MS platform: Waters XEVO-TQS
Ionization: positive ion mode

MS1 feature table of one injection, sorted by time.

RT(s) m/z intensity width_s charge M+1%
392 411.152 2.2e7 30 - -
392 450.731 2.2e7 8 - -
392 274.700 2.2e7 16 - -
392 411.278 2.1e7 26 - -
392 450.668 2.1e7 10 - -
392 275.394 2.1e7 16 - -
392 274.637 2.0e7 14 - -
392 410.711 1.8e7 20 - -
392 450.605 1.6e7 8 - -
392 274.574 1.3e7 14 - -
394 204.169 3.1e7 20 - -
394 203.854 3.1e7 20 - -
394 204.232 3.0e7 20 - -
394 204.295 3.0e7 22 - -
394 203.980 2.9e7 20 - -
394 203.791 2.7e7 16 - -
394 204.358 2.6e7 16 - -
394 411.215 2.3e7 26 - -
394 411.089 2.1e7 26 - -
394 410.900 2.1e7 26 2 82
394 410.963 2.0e7 26 2 83
394 411.026 2.0e7 28 - -
394 411.341 1.9e7 26 - -
394 203.602 1.9e7 16 - -
394 410.837 1.9e7 24 - -
394 410.774 1.8e7 24 - -
394 410.648 1.8e7 20 - -
396 279.301 4.0e7 14 - -
396 278.923 3.9e7 16 - -
396 279.049 3.9e7 14 2 31
396 279.238 3.8e7 16 - -
396 279.175 3.8e7 14 - -
396 279.112 3.7e7 16 - -
396 278.986 3.7e7 14 - -
396 278.860 3.5e7 16 - -
396 278.797 3.4e7 14 - -
396 279.364 3.4e7 16 - -
396 278.734 3.3e7 14 - -
396 278.671 3.1e7 14 - -
396 203.917 2.9e7 20 - -
396 278.608 2.8e7 14 - -
396 279.427 2.7e7 12 - -
396 279.490 2.2e7 10 - -
396 246.715 1.8e7 8 - -
396 301.172 1.2e7 10 - -
398 262.536 3.4e7 16 - -
398 204.043 3.3e7 18 - -
398 204.106 3.0e7 22 - -
398 203.728 2.4e7 18 - -
398 203.665 2.1e7 16 - -
400 361.363 5.5e7 26 2 22
400 361.489 5.4e7 26 - -
400 361.615 4.5e7 26 - -
400 333.946 1.4e7 18 - -
400 303.693 1.3e7 20 - -
402 361.426 5.0e7 26 - -
402 334.577 1.2e7 12 - -
404 304.450 4.7e7 28 - -
404 304.513 4.5e7 28 2 47
404 304.576 4.3e7 28 - -
404 331.677 2.3e7 16 - -
404 458.419 2.2e7 22 - -
404 458.608 2.0e7 20 - -
404 458.293 1.9e7 20 - -
404 458.356 1.8e7 22 - -
404 458.545 1.8e7 22 - -
404 458.104 1.5e7 18 - -
404 458.041 1.4e7 16 - -
404 334.072 1.1e7 8 - -
406 361.237 5.4e7 26 2 48
406 190.806 5.4e7 14 - -
406 220.872 5.4e7 24 - -
406 220.935 5.3e7 24 - -
406 220.809 5.2e7 22 - -
406 361.300 5.1e7 28 2 35
406 221.377 5.0e7 24 - -
406 190.743 5.0e7 14 - -
406 220.746 4.9e7 24 - -
406 361.552 4.6e7 26 - -
406 190.680 4.6e7 14 - -
406 220.683 4.1e7 24 - -
406 190.617 4.1e7 12 - -
406 191.436 4.0e7 14 - -
406 221.440 4.0e7 24 - -
406 220.620 3.1e7 24 - -
406 190.554 2.6e7 8 - -
406 305.332 2.4e7 64 - -
406 220.557 2.0e7 20 - -
406 458.482 1.8e7 22 - -
406 458.230 1.8e7 22 2 72
406 305.521 1.8e7 20 - -
406 458.167 1.7e7 20 2 84
406 333.883 1.6e7 22 - -
406 305.584 1.3e7 14 - -
406 457.978 1.2e7 10 - -
406 334.136 1.1e7 18 - -
408 359.724 2.3e7 30 - -
408 251.064 1.8e7 14 - -
408 251.253 1.8e7 12 - -
408 251.127 1.7e7 14 - -
408 250.938 1.7e7 12 - -
408 251.001 1.6e7 14 - -
408 251.190 1.6e7 12 - -
408 250.875 1.6e7 12 - -
408 251.316 1.5e7 10 - -
408 250.812 1.4e7 12 - -
408 250.749 1.4e7 10 - -
408 250.686 1.3e7 8 - -
408 334.388 1.2e7 12 - -
410 323.043 1.9e7 18 - -
410 322.854 1.9e7 12 - -
410 322.917 1.9e7 16 - -
410 323.106 1.8e7 14 - -
410 323.169 1.8e7 16 - -
410 323.232 1.7e7 16 - -
410 322.791 1.6e7 14 - -
410 323.421 1.5e7 8 - -
410 322.728 1.4e7 12 - -
412 244.131 4.0e7 14 2 51
412 244.005 3.5e7 14 - -
412 244.383 3.2e7 14 - -
412 377.371 3.0e7 28 - -
412 376.804 3.0e7 30 - -
412 243.753 3.0e7 12 - -
412 244.509 2.0e7 10 - -
412 323.295 1.9e7 24 - -
412 322.980 1.8e7 10 - -
412 323.358 1.7e7 14 - -
412 377.560 1.5e7 20 - -
414 244.068 4.1e7 14 2 48
414 244.257 3.9e7 14 - -
414 243.942 3.8e7 14 - -
414 244.320 3.8e7 14 - -
414 244.194 3.7e7 14 - -
414 243.816 3.5e7 14 - -
414 243.879 3.4e7 12 - -
414 377.119 3.4e7 30 - -
414 377.308 3.2e7 30 - -
414 376.993 3.2e7 28 - -
414 376.930 3.2e7 30 - -
414 243.690 2.7e7 12 - -
414 244.446 2.6e7 10 - -
414 376.678 2.6e7 30 - -
414 377.434 2.5e7 30 - -
414 243.627 2.5e7 10 - -
414 244.950 2.4e7 32 - -
414 245.202 2.3e7 32 - -
414 244.824 2.3e7 30 - -
414 245.076 2.3e7 32 - -
414 245.139 2.3e7 32 - -
414 245.013 2.3e7 32 - -
414 244.887 2.2e7 32 - -
414 244.698 2.2e7 30 - -
414 245.265 2.2e7 32 - -
414 244.761 2.1e7 32 - -
414 245.328 2.0e7 32 - -
414 245.391 1.8e7 30 - -
416 303.000 1.7e7 24 - -
416 302.811 1.6e7 10 - -
416 302.937 1.6e7 26 - -
416 302.685 1.4e7 10 - -
416 376.552 1.3e7 20 - -
418 247.282 5.5e7 12 - -
418 247.345 5.3e7 12 - -
418 247.408 4.0e7 12 - -
418 303.063 2.0e7 26 - -
418 303.252 1.9e7 26 - -
418 303.126 1.8e7 26 - -
418 303.315 1.8e7 12 - -
418 303.189 1.7e7 12 - -
418 320.963 1.6e7 12 - -
418 302.874 1.6e7 22 - -
418 321.278 1.5e7 12 - -
418 321.215 1.5e7 12 - -
418 303.378 1.5e7 10 - -
418 302.748 1.4e7 10 - -
418 320.585 1.4e7 12 - -
418 302.622 1.3e7 8 - -
418 320.774 1.3e7 12 - -
420 228.247 4.8e7 10 - -
420 228.058 4.8e7 10 - -
420 227.995 4.7e7 10 - -
420 174.417 4.7e7 10 - -
420 228.121 4.7e7 10 - -
420 227.932 4.6e7 10 - -
420 227.869 4.6e7 10 - -
420 228.184 4.5e7 10 - -
420 173.535 4.4e7 10 - -
420 228.310 4.3e7 10 - -
420 228.373 4.1e7 10 - -
420 227.806 4.1e7 10 - -
420 227.743 4.0e7 10 - -
420 283.146 4.0e7 10 - -
420 227.680 3.9e7 10 - -
420 283.272 3.9e7 12 - -
420 283.209 3.9e7 12 - -
420 318.505 3.9e7 20 - -
420 283.335 3.8e7 10 - -
420 282.894 3.7e7 10 - -
420 227.617 3.2e7 12 - -
